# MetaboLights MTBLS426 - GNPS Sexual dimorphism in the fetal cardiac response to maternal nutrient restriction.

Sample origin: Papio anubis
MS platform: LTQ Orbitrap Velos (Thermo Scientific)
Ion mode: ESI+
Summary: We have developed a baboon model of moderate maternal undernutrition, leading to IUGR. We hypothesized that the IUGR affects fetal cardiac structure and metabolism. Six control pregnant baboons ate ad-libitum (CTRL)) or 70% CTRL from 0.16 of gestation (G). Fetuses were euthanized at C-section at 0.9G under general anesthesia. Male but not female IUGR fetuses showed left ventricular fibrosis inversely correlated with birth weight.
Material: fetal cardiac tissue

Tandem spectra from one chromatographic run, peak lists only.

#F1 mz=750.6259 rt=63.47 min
low | 186.015; 390.361
mid | 185.009
high | 184.023; 626.747

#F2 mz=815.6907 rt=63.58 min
low | 186.007; 797.160
mid | 184.994; 797.826
high | 184.015

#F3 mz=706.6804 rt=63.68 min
low | 184.988; 266.315; 393.391; 394.416; 409.478; 435.404; 573.591; 580.531; 601.809; 630.155; 650.101; 671.736; 687.719
mid | 565.699; 688.790; 689.805
high | 184.033; 630.830; 648.757

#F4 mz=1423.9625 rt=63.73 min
low | 385.004; 548.620; 549.765; 658.714; 683.689; 709.744; 763.701; 813.704; 819.650; 823.672; 824.789; 849.633; 853.843; 874.772; 875.652; 876.690; 877.425; 880.109; 907.750; 989.991; 1008.248; 1016.015; 1022.119; 1063.962; 1069.810; 1125.993; 1161.935; 1172.267; 1190.349; 1326.328; 1388.248; 1404.447; 1406.187
mid | 1143.890
high | 573.597; 599.704

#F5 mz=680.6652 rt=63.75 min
low | 263.306; 381.461; 547.682; 623.771; 624.677; 645.780; 663.774
mid | 407.427; 575.692; 603.715; 604.809; 662.915
high | 379.380; 383.395; 622.804

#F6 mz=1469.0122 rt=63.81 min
low | 461.510; 600.916; 701.859; 720.988; 734.725; 869.617; 877.663; 892.588; 944.991; 1345.569
mid | 485.492; 574.396; 735.776; 826.995; 841.686; 842.590; 852.713; 857.751; 870.712; 895.874; 1108.096; 1188.838; 1424.363
high | 896.748

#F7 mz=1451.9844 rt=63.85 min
low | 508.356; 627.923; 726.013; 833.592; 846.591; 853.322; 864.062; 880.024; 1016.983; 1018.095; 1171.819; 1187.975; 1189.051; 1189.940; 1199.173; 1354.019; 1432.922; 1434.315
mid | 601.581
high | 599.707; 600.606

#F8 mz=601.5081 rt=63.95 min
low | 133.047; 135.082; 147.092; 148.082; 149.110; 150.101; 161.121; 162.089; 164.116; 176.130; 177.145; 178.145; 189.139; 190.122; 191.144; 235.175; 249.194; 250.208; 265.205; 301.312; 302.291; 321.312; 337.354; 338.291; 508.549; 527.578; 544.584
mid | 163.107; 175.123; 245.243; 246.248; 526.565
high | 263.257; 264.233; 319.332; 320.302

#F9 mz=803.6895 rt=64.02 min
low | 186.093; 784.925; 785.891
mid | 185.037
high | 184.059

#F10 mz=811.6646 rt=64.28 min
low | 185.034; 392.403; 472.537; 474.465; 475.453; 627.588; 628.748; 670.813; 752.779; 792.875; 793.863
mid | 751.763
high | 184.022

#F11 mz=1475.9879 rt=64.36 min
low | 575.302; 577.343; 578.348; 599.598; 603.665; 732.689; 825.534; 856.608; 857.679; 858.644; 1113.809; 1195.790; 1378.287; 1458.051
mid | 600.712; 601.610; 602.674; 873.619; 877.587
high | 874.569; 875.587; 876.587

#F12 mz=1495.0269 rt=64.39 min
low | 461.405; 527.424; 562.196; 600.571; 622.633; 734.805; 742.678; 746.807; 749.146; 749.876; 761.754; 763.687; 770.864; 931.763; 1135.201; 1141.074; 1213.703; 1214.836; 1363.945; 1433.782; 1436.294; 1457.253
mid | 599.702
high | 877.587; 878.672; 895.662; 896.619

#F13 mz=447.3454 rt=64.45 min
low | 149.015; 429.522; 431.067
mid | 85.066; 99.035; 307.212
high | 141.070; 289.150

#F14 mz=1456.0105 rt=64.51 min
mid | 484.418; 499.809; 547.688; 600.687; 642.071; 731.706; 749.954; 753.876; 796.696; 800.496; 815.569; 821.726; 829.683; 859.808; 872.826; 873.709; 892.049; 901.808; 928.016; 962.904; 998.160; 1036.807; 1065.691; 1158.963; 1315.473; 1393.787; 1395.318; 1396.966; 1413.045; 1420.302
high | 599.879; 853.576; 857.859; 1186.157; 1314.097; 1438.341

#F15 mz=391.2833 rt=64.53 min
low | 71.081; 261.135; 299.324; 373.365
mid | 113.074; 166.988
high | 148.974; 279.119

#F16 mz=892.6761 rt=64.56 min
low | 526.504; 606.646; 707.783; 709.734; 761.107; 761.841; 775.858; 810.844; 832.957; 875.074
high | 184.045

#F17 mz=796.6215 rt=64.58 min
low | 184.999; 527.384; 528.442; 612.750; 613.754; 654.903
mid | 655.705; 736.719; 737.695
high | 183.995

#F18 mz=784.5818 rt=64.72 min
low | 184.950; 393.404; 448.423; 600.630; 601.740; 643.771; 725.695; 766.785
mid | 392.372; 724.686
high | 184.026

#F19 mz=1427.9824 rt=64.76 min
mid | 577.715; 599.573; 618.781; 655.605; 659.685; 678.482; 704.566; 800.524; 802.834; 816.815; 817.673; 819.850; 847.751; 858.253; 873.668; 877.991; 947.278; 1042.028; 1046.885; 1077.370; 1157.239; 1169.436; 1192.323; 1287.116; 1307.892; 1336.086; 1368.081; 1371.244; 1398.057; 1399.724
high | 575.779; 601.410; 602.658; 825.635; 1409.305; 1410.220

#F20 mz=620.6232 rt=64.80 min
low | 252.259; 266.305; 268.290; 269.287; 282.310; 283.328; 590.773; 600.914; 603.379
mid | 250.279; 251.275; 264.299; 265.298; 589.794
high | 601.794; 602.748

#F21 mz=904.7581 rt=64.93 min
low | 313.365; 467.551; 491.577; 507.477; 531.510; 571.679; 573.700; 587.656; 595.697; 597.630; 603.718; 605.483; 615.697; 631.677; 729.788; 745.850; 755.790; 763.899; 773.749; 786.806; 787.839; 886.141; 887.842
mid | 575.621; 589.628; 613.610; 769.793; 851.837; 886.914
high | 853.893; 869.884

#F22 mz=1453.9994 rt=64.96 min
low | 557.415; 560.793; 753.996; 842.418; 851.829; 852.763; 882.980; 883.865; 908.696; 995.909; 1017.861; 1037.163; 1074.936; 1117.202; 1154.980; 1174.112; 1187.787; 1190.135; 1220.389; 1301.366; 1311.411; 1353.825; 1411.203; 1419.895
mid | 603.646; 1018.939; 1436.019
high | 599.677; 600.648; 601.673; 602.750

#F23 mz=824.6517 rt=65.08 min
low | 184.957; 556.554; 641.779; 643.865; 683.796
mid | 764.808; 765.798
high | 184.035

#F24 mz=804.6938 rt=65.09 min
low | 125.000; 186.078
mid | 185.077
high | 184.073

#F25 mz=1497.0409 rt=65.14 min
low | 338.319; 573.826; 574.602; 597.496; 601.731; 622.455; 626.550; 674.267; 706.811; 741.735; 742.578; 846.707; 848.838; 870.786; 873.599; 874.774; 923.715; 924.924; 932.911; 1092.953; 1216.940; 1373.574; 1394.658; 1422.032
mid | 599.565; 600.611; 744.808; 878.606; 880.704; 887.360
high | 877.609; 879.655; 895.567; 896.631; 897.678; 898.586

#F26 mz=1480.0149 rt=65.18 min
mid | 589.274; 599.449; 602.778; 604.634; 653.763; 720.898; 746.740; 761.922; 774.885; 828.519; 851.903; 852.611; 860.740; 866.754; 879.786; 881.666; 882.426; 897.872; 904.748; 1044.954; 1063.838; 1138.851; 1142.028; 1217.148; 1227.766; 1228.443; 1240.149; 1339.465; 1420.368
high | 603.747; 857.739; 875.595; 876.465; 878.084; 878.948; 1462.241

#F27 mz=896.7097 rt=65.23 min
low | 367.311; 385.413; 459.530; 492.498; 521.408; 539.669; 558.571; 559.493; 591.833; 595.540; 596.694; 599.604; 602.744; 611.738; 612.580; 629.577; 631.611; 632.616; 639.667; 657.657; 782.698; 796.759; 837.780; 838.794
mid | 196.967; 557.618; 615.764; 616.615; 640.612; 711.699; 877.871; 879.862
high | 613.584; 614.557; 861.856; 878.799

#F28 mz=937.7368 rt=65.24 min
low | 552.636; 577.675; 591.792; 614.496; 637.514; 638.550; 652.658; 653.613; 654.706; 655.676; 656.823; 681.498; 767.850; 806.845; 818.824; 836.789; 837.980; 859.850; 878.767; 879.875; 895.589; 897.925; 901.888; 902.973; 918.953; 920.927
mid | 919.844
high | 639.536; 877.724

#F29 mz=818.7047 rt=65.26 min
low | 125.000; 186.078
mid | 185.077
high | 184.073

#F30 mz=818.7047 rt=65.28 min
low | 759.766
mid | 185.008; 186.023; 800.860
high | 184.006

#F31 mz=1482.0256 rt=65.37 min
low | 319.312; 551.483; 601.628; 607.569; 609.739; 735.297; 749.861; 758.088; 762.990; 823.553; 854.691; 857.752; 859.953; 875.618; 884.221; 895.958; 898.745; 899.807; 980.796; 1121.927; 1144.051; 1341.236; 1422.292; 1423.371; 1432.163; 1450.333
mid | 599.686; 721.905; 734.589; 748.847; 762.010; 855.717; 881.637; 1464.281
high | 873.642; 883.613

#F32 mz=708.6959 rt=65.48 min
low | 184.096; 185.098; 263.266; 435.451; 567.745; 575.682; 651.945; 652.743; 663.687; 690.837
mid | 407.419; 409.451; 691.784
high | 411.455; 603.700; 632.811; 650.806

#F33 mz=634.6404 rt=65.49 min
low | 252.269; 253.272; 254.276; 268.300; 284.286; 369.392; 370.396; 615.627; 616.635; 634.644
mid | 266.275; 282.279; 283.282
high | 264.269; 265.272

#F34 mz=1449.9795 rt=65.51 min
low | 549.377; 573.606; 577.469; 599.677; 603.735; 831.762; 847.583; 850.738; 851.735; 857.755; 873.597; 874.700; 876.739; 877.705; 1169.753; 1432.319
mid | 575.566; 601.632
high | 849.557; 875.616

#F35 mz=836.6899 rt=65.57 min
low | 191.194; 203.221; 273.336; 299.272; 313.377; 327.397; 363.389; 367.307; 381.433; 389.400; 395.487; 409.414; 474.538; 476.803; 477.525; 500.497; 533.398; 545.715; 559.652; 563.630; 565.675; 591.742; 601.672; 653.787; 695.886; 737.913; 776.797; 778.862; 801.926; 806.949; 818.914
mid | 184.068; 448.453; 651.691; 819.979
high | 777.794

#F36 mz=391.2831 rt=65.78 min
low | 71.086; 195.201; 261.122; 373.415
mid | 167.079
high | 148.997; 279.184

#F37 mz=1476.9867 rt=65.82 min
low | 600.669; 603.656; 857.617; 858.617; 873.640; 874.852; 877.636; 878.718
mid | 601.666; 602.642
high | 875.670; 876.609

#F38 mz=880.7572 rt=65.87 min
low | 197.050; 277.250; 313.343; 467.518; 507.500; 521.617; 571.607; 573.651; 575.704; 597.698; 598.773; 624.705; 696.811; 721.887; 739.309; 739.974; 749.843; 762.898; 812.038; 821.764; 828.949; 847.034
mid | 827.897; 829.898; 845.776; 862.868
high | 551.644; 589.626

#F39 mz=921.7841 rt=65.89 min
low | 551.673; 578.665; 589.667; 637.594; 665.716; 738.704; 790.808; 827.861; 833.867; 845.839; 862.632; 902.915; 904.938
high | 903.920

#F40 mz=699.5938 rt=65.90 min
low | 269.270; 375.303; 385.424; 447.451; 680.944
mid | 681.736
high | 357.350; 429.362
